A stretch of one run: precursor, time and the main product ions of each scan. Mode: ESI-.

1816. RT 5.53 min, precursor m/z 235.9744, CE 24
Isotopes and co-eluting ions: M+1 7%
207.9529 (3), 191.9833 (5), 59.0125 (100)

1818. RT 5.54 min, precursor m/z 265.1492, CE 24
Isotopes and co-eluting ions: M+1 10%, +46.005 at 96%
265.1488 (100), 163.1875 (14), 58.0170 (13)

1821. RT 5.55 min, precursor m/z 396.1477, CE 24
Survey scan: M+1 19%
396.1492 (7), 333.8900 (7), 312.1720 (34), 311.1696 (100), 238.2612 (6), 92.0764 (8), 61.9869 (14)

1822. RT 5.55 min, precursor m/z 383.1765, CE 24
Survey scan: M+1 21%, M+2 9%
323.1555 (49), 277.1353 (26), 224.9043 (24), 203.8838 (22), 89.8838 (20), 59.0124 (100)

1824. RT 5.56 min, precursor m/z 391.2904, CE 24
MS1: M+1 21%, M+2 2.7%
280.0499 (6), 209.7885 (5), 69.0708 (4), 59.0125 (100)

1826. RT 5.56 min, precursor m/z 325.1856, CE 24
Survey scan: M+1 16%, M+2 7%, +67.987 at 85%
325.1860 (100), 102.9990 (6), 92.0718 (8), 89.0118 (6), 61.9868 (6)

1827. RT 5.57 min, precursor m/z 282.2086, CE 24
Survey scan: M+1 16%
282.2072 (100), 239.2030 (27), 190.9236 (31), 141.0912 (25), 99.1373 (24), 97.0153 (32), 59.0124 (24)

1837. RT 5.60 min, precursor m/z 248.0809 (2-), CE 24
492.0063 (14), 299.3888 (13), 248.0804 (100), 240.8314 (13), 160.6917 (12), 133.4033 (17), 117.7004 (13), 117.6284 (12), 110.0899 (13), 107.2960 (12), 96.3132 (12), 92.0765 (15), 88.0048 (12), 84.8511 (12), 84.8313 (12), 75.2105 (12), 71.6329 (10)

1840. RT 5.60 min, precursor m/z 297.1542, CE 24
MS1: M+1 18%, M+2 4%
297.1538 (100), 269.3968 (3), 263.5755 (3), 251.4644 (2), 69.3000 (2), 58.3759 (2)

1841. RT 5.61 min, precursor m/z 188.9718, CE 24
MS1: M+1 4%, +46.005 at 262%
188.9721 (26), 160.9761 (100), 159.0140 (27), 121.8605 (12), 105.0451 (13), 68.9940 (9), 59.0124 (17), 56.9488 (12)

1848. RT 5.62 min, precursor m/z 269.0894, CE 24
267.2338 (38), 156.9578 (18), 119.0215 (16), 59.0126 (100), 59.0008 (14)

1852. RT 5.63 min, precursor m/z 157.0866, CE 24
157.0865 (36), 116.9276 (14), 115.9197 (100), 113.9252 (19), 113.0961 (7), 113.0598 (5), 100.9326 (36), 98.9380 (5), 89.0234 (5), 78.0937 (4), 59.0124 (17), 57.9741 (6)

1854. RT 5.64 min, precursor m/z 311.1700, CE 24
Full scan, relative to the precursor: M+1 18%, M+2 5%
311.1697 (100), 183.0110 (1)

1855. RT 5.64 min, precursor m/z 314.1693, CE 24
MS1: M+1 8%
314.1684 (12), 312.2098 (3), 312.1730 (100), 312.1353 (2)

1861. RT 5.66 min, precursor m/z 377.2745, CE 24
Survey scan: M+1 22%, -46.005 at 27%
112.0080 (73), 92.0751 (100), 70.9604 (59), 60.9652 (56), 57.0754 (68), 53.8920 (52)

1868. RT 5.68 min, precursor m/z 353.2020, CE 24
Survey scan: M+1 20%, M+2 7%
353.2019 (100), 187.0090 (12), 183.0496 (13), 169.1402 (12), 61.9873 (11)

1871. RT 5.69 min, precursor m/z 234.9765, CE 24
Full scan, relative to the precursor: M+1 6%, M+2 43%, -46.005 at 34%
234.9769 (2), 207.9522 (4), 191.9836 (8), 190.9854 (2), 59.0125 (100)

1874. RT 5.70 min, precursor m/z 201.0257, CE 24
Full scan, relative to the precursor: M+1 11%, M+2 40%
201.0253 (15), 199.1704 (100), 199.1341 (30), 199.1019 (8), 157.0358 (10), 116.9275 (49), 59.0125 (61)

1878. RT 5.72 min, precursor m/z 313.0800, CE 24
311.1696 (100), 183.0126 (2), 91.0210 (13)

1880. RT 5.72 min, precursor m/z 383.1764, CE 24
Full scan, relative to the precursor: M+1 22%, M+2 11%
297.1536 (23), 274.9052 (21), 222.8373 (19), 152.9998 (21), 100.0944 (17), 61.9871 (18), 59.0126 (100), 51.9550 (16)

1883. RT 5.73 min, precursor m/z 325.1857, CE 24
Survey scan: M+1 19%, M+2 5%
325.1853 (100), 323.1585 (3), 104.0268 (2), 92.0720 (2), 88.1085 (2), 65.0466 (2)

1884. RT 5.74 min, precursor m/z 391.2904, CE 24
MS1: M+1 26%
375.4089 (4), 340.8839 (4), 302.1992 (3), 226.1207 (4), 92.0752 (5), 67.0758 (3), 59.0125 (100)

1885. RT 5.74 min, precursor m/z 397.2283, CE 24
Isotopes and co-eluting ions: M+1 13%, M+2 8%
397.2275 (100), 311.1694 (29), 134.0985 (9), 61.9871 (9)

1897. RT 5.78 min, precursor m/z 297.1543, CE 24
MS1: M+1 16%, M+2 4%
297.1539 (100), 295.1444 (3), 187.8711 (3), 168.1521 (2), 166.0434 (3), 92.0751 (3), 88.8749 (2), 81.9830 (2)

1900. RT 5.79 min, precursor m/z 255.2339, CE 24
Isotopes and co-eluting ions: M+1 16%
255.2335 (100), 253.2182 (1)

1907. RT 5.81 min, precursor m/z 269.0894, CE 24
267.2330 (41), 259.2774 (21), 241.7814 (21), 59.0125 (100)

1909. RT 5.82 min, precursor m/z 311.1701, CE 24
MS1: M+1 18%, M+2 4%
311.1696 (100), 183.0125 (1), 164.9475 (1), 84.0407 (1)

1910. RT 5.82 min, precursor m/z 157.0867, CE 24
157.0866 (38), 155.0721 (4), 154.9469 (4), 148.9552 (4), 116.9276 (7), 115.9197 (100), 113.9250 (25), 113.0961 (8), 100.9324 (28), 98.9379 (5), 97.0647 (4), 92.0742 (4), 72.0482 (4), 61.9869 (3), 59.0124 (16), 57.9743 (9)

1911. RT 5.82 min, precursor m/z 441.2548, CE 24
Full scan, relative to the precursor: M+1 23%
441.2543 (100), 226.3793 (17), 150.7988 (15), 146.9669 (15), 125.5072 (18), 90.2869 (15), 71.5250 (14), 58.4923 (12)

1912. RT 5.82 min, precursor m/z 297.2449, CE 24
297.2439 (100), 183.0127 (21)

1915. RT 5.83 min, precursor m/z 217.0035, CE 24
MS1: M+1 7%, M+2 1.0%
217.0029 (59), 215.0098 (10), 174.9921 (58), 173.8321 (4), 59.0126 (100)

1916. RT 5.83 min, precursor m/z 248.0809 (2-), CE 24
468.4374 (14), 248.0805 (100), 138.2130 (11), 110.9569 (12), 108.2430 (10), 97.2486 (10), 91.5758 (12), 74.4260 (10), 64.1786 (9), 63.8508 (9), 61.6095 (10), 60.9273 (9), 60.1752 (9), 55.7748 (10), 54.4220 (9), 53.3114 (9), 51.6903 (10), 50.7860 (9)

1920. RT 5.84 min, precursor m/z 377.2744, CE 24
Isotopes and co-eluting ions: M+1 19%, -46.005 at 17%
125.3006 (100), 120.2042 (92), 116.6425 (94), 65.8575 (90), 59.4319 (83)

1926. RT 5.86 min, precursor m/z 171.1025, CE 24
171.1020 (100), 169.1231 (11), 127.1118 (27), 127.0753 (10), 105.8559 (10), 89.0233 (18), 83.0235 (11)

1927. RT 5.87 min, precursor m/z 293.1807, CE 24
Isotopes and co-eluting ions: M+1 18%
293.1809 (100), 284.7975 (12), 56.9840 (9), 56.9069 (11), 53.9611 (10), 51.0152 (10)

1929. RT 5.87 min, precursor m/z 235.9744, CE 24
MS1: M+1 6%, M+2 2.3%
209.9492 (2), 207.9516 (4), 191.9838 (6), 60.0159 (2), 59.0125 (100)

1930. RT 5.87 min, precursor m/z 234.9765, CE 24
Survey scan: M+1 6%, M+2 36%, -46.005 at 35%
233.1573 (3), 207.9520 (4), 191.9835 (7), 190.9859 (3), 187.9364 (2), 59.0125 (100)

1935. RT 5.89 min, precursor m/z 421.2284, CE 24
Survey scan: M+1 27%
421.2285 (34), 275.9079 (18), 186.9199 (13), 92.0727 (14), 80.9639 (100), 56.9774 (12)

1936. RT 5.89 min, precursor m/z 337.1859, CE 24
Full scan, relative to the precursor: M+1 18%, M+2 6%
337.1868 (100), 224.9464 (17), 150.9393 (16), 107.0087 (18)

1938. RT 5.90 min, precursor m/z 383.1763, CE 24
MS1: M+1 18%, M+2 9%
323.1523 (32), 313.1759 (18), 308.0380 (16), 300.6700 (19), 168.0983 (18), 143.9685 (17), 78.0468 (15), 59.0125 (100)

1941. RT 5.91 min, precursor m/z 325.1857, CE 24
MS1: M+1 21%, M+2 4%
325.1851 (100), 282.2528 (1), 187.0264 (1), 185.9068 (1), 183.0123 (1), 137.8423 (1), 92.0726 (1), 76.8823 (1)

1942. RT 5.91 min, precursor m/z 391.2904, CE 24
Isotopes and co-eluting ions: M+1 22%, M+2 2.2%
373.8759 (4), 173.4184 (4), 156.3833 (4), 133.3495 (3), 119.6748 (4), 112.3090 (3), 90.4906 (3), 72.6324 (4), 69.9218 (3), 63.5509 (4), 59.0126 (100)

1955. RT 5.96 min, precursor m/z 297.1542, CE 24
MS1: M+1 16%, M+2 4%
297.1538 (100), 250.9926 (3), 128.0364 (2), 121.9576 (3), 59.9517 (2), 58.9030 (2)

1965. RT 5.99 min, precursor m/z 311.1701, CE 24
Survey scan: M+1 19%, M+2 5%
311.1696 (100), 309.2891 (1), 183.0121 (1), 162.9512 (1), 106.0351 (1), 60.0136 (1), 59.0125 (1)

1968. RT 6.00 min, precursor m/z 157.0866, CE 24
157.0865 (28), 155.0717 (4), 130.0406 (5), 116.9272 (7), 115.9196 (100), 113.9252 (22), 113.0963 (9), 100.9325 (23), 99.9249 (7), 98.9378 (6), 92.0735 (5), 89.0232 (6), 82.1029 (3), 81.9354 (3), 59.0124 (16), 57.9743 (7)

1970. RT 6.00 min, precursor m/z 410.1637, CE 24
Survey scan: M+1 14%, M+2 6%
326.1889 (27), 325.1859 (100), 97.0770 (11), 61.9869 (18)

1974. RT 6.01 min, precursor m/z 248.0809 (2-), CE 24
322.5763 (13), 248.0804 (100), 159.7630 (13), 158.9383 (12), 92.0746 (16), 63.9057 (13), 63.5364 (11), 62.3252 (12), 60.1177 (10), 54.3314 (10), 53.6390 (10)

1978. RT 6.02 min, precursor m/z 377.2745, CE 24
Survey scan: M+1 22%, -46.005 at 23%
325.0140 (41), 293.1793 (100), 243.1370 (43), 119.0613 (43), 81.9908 (35)

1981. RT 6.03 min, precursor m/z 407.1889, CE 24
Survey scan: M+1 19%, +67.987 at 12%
336.2437 (11), 326.1877 (22), 325.1851 (100), 316.6573 (12), 309.0863 (11), 201.9009 (11), 92.0742 (11)

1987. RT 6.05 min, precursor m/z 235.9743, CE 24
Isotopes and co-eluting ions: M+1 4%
207.9524 (3), 191.9839 (5), 59.0125 (100)

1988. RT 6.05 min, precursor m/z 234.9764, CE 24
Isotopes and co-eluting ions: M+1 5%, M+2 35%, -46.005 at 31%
234.9763 (3), 233.1552 (14), 208.1696 (2), 207.9522 (5), 191.9838 (8), 97.8609 (2), 59.0125 (100)

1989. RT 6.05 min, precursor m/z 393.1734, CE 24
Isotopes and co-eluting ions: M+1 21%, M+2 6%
326.1884 (11), 325.1848 (49), 311.1720 (14), 276.9226 (7), 183.1084 (8), 59.0125 (100)

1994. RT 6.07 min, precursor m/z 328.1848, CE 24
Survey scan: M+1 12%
328.1863 (11), 326.1884 (100)

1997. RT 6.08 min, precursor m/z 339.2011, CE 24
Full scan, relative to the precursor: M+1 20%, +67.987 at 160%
339.2010 (100), 337.1863 (22), 138.8661 (14), 64.9436 (12)

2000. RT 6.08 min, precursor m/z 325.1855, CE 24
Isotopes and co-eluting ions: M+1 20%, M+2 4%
325.1851 (100), 183.0112 (2)

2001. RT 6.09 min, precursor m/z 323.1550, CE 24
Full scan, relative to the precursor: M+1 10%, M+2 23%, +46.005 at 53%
323.1570 (100), 307.9531 (62), 264.1559 (65), 213.1534 (55), 201.0424 (53), 141.1775 (54), 73.0348 (46)

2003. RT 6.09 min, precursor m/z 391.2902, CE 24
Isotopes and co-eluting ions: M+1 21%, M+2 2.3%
336.8183 (3), 331.2702 (4), 139.4835 (4), 122.6585 (3), 100.1718 (4), 89.7152 (3), 59.0125 (100), 54.6799 (3)

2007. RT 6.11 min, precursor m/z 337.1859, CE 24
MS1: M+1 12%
337.1843 (100), 320.9340 (19), 87.0357 (16), 54.9528 (16)

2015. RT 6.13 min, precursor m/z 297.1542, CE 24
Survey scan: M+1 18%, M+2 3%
297.1539 (100), 166.8809 (2), 92.0728 (2), 83.0410 (2)

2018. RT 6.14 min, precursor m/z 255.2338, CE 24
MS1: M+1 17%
255.2334 (100), 253.2171 (1)

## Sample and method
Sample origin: Homo sapiens
Acquired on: Thermo Q Exactive Orbitrap
Preparation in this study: Cells extracted with cold methanol (2e6 cells/mL), 30 min at -20C, clarified by centrifugation. Reversed-phase UPLC HSS T3, Q Exactive Orbitrap, top10 DDA, positive and negative modes; LipidSearch.
Genotype: IFITM3 overexpression
Strain: K562
Material: cultured cells
Run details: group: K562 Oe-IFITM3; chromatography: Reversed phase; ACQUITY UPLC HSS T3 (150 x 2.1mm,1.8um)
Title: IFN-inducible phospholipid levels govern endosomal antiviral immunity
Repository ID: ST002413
